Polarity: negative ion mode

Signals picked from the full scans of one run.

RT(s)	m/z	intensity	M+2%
387	163.019	9.9e4	-
387	377.035	5.3e4	-
388	266.999	7.7e4	-
388	162.970	6.9e4	-
388	316.037	6.2e4	-
388	190.950	4.3e4	-
388	183.078	4.1e4	-
388	577.085	3.8e4	-
390	221.067	3.9e4	-
391	218.104	6.4e4	-
391	129.059	4.1e4	-
391	809.128	3.8e4	-
392	426.070	1.3e5	-
392	425.074	3.6e4	-
393	351.039	2.5e5	-
393	346.060	5.3e4	-
393	145.051	4.9e4	-
393	125.900	4.7e4	-
393	305.033	4.1e4	-
394	334.059	2.4e5	-
394	361.058	1.3e5	-
394	407.046	8.1e4	-
394	591.064	5.1e4	-
394	114.936	4.4e4	-
394	381.069	4.3e4	-
394	459.026	4.1e4	-
394	194.989	3.9e4	-
395	362.054	4.0e5	-
395	350.043	5.4e4	-
396	317.033	1.5e5	-
396	126.020	8.1e4	-
396	379.059	7.2e4	-
396	223.035	5.0e4	-
396	146.025	4.9e4	-
396	152.981	4.4e4	-
396	135.045	3.7e4	-
397	128.981	4.8e4	-
397	159.015	4.7e4	-
397	171.067	4.0e4	-
399	162.970	6.8e4	-
399	331.029	4.8e4	-
399	95.025	3.7e4	-
400	200.105	6.8e4	-
400	141.031	4.7e4	-
400	189.022	4.3e4	-
400	335.063	3.9e4	-
400	150.049	3.6e4	-
402	465.051	1.5e5	-
402	291.053	6.6e4	-
402	621.077	6.4e4	-
402	191.013	5.1e4	-
402	451.074	4.7e4	-
402	109.041	4.2e4	-
402	377.035	4.2e4	-
402	199.023	4.1e4	-
403	171.041	6.8e4	-
403	453.051	5.8e4	-
405	393.049	3.1e5	-
405	443.069	7.9e4	-
405	333.063	7.5e4	-
405	71.014	4.7e5	-
405	336.047	3.1e5	-
405	380.065	3.1e5	-
405	306.052	1.5e5	-
405	163.018	1.2e5	-
405	305.068	9.9e4	-
405	369.014	9.6e4	-
405	479.069	8.4e4	-
405	379.069	8.2e4	-
405	353.054	7.1e4	-
405	163.080	6.9e4	-
405	509.079	6.0e4	-
405	147.947	5.8e4	-
405	352.070	5.3e4	-
405	368.056	4.3e4	-
405	141.020	4.2e4	-
405	168.031	3.8e4	-
406	306.064	4.0e5	-
406	347.091	3.9e4	-
408	163.032	8.5e4	-
408	125.036	4.3e4	-
409	305.100	4.5e4	-
411	134.046	1.7e5	-
411	809.129	5.9e4	-
411	185.082	5.3e4	-
412	163.032	8.5e4	-
412	279.053	4.1e4	-
412	259.065	3.9e4	-
414	114.056	2.2e5	-
414	354.069	9.2e4	-
414	623.092	4.8e4	-
414	191.029	4.3e4	-
414	191.013	3.8e4	-
417	390.073	1.1e5	-
417	155.002	1.7e5	-
417	255.019	7.9e4	-
417	290.069	6.1e4	-
417	292.032	5.7e4	-
417	121.082	4.8e4	-
417	344.056	4.0e4	-
418	377.035	4.1e4	-
419	392.074	7.0e4	-
419	163.080	6.3e4	-
419	178.072	3.9e4	-
419	88.041	3.7e4	-
420	112.999	4.2e4	-
420	132.982	4.2e4	-
422	202.027	4.4e4	-
423	141.017	2.1e5	-
423	163.032	8.7e4	-
423	325.042	7.1e4	-
423	217.003	4.6e4	-
425	201.026	4.4e5	-
425	259.058	2.6e5	-
425	234.976	6.2e4	-
425	109.041	4.8e4	-
425	83.025	4.2e4	-
426	669.097	5.1e4	-
426	343.053	2.6e5	-
426	174.993	6.3e4	-
426	551.106	6.3e4	-
426	856.139	5.0e4	-
426	201.114	3.6e4	-
427	307.068	1.7e5	-
427	436.079	1.6e5	-
427	302.053	1.4e5	-
427	519.080	1.3e5	-
427	335.080	8.0e4	-
428	320.063	2.3e5	-
428	231.051	2.1e5	-
428	338.074	2.0e5	-
428	305.070	1.1e5	-
428	435.095	8.6e4	-
428	220.047	6.9e4	-
428	459.057	6.4e4	-
428	250.057	5.9e4	-
428	854.141	5.8e4	-
428	287.052	5.4e4	-
428	932.172	5.0e4	-
428	499.094	4.4e4	-
429	269.078	3.1e5	-
429	425.075	5.1e4	-
429	236.005	2.8e5	-
429	134.049	2.5e5	-
429	260.041	1.5e5	-
429	178.044	1.4e5	-
429	855.136	1.4e5	-
429	933.165	9.6e4	-
429	128.983	8.7e4	-
429	310.050	6.9e4	-
429	777.101	6.8e4	-
429	351.057	5.9e4	-
429	187.073	5.6e4	-
429	137.036	5.5e4	-
429	349.090	4.9e4	-
429	259.130	4.8e4	-
429	163.081	4.0e4	-
429	152.036	3.7e4	-
429	549.090	3.7e4	-
429	290.089	3.7e4	-
429	509.096	3.7e4	-
429	246.062	3.6e4	-
430	348.075	2.7e5	6
430	283.058	5.3e4	-
431	469.101	4.8e5	-
431	453.105	4.2e5	-
431	436.092	3.8e5	-
431	407.065	3.6e5	-
431	127.004	3.5e5	-
431	293.052	3.4e5	-
431	393.084	3.1e5	-
431	118.015	3.0e5	-
431	207.051	2.8e5	-
431	247.027	2.2e5	-
431	319.032	2.2e5	-
431	116.035	2.0e5	-
431	277.057	1.8e5	-
431	186.017	1.7e5	-
431	339.058	1.7e5	-
431	171.067	1.6e5	-
431	291.054	1.6e5	-
431	493.101	1.4e5	-
431	481.101	1.4e5	-
431	491.085	1.2e5	-
431	157.015	1.2e5	-
431	161.046	1.2e5	-
431	415.074	1.1e5	-
431	395.048	1.1e5	-
431	132.030	1.0e5	-
431	468.105	1.0e5	-
431	333.047	1.0e5	-
431	348.039	9.4e4	-
431	347.079	9.3e4	-
431	335.062	9.1e4	-
431	236.042	9.0e4	-
431	137.025	8.3e4	-
431	279.073	8.0e4	-
431	251.078	7.7e4	-
431	361.042	6.4e4	-
431	237.062	6.3e4	-
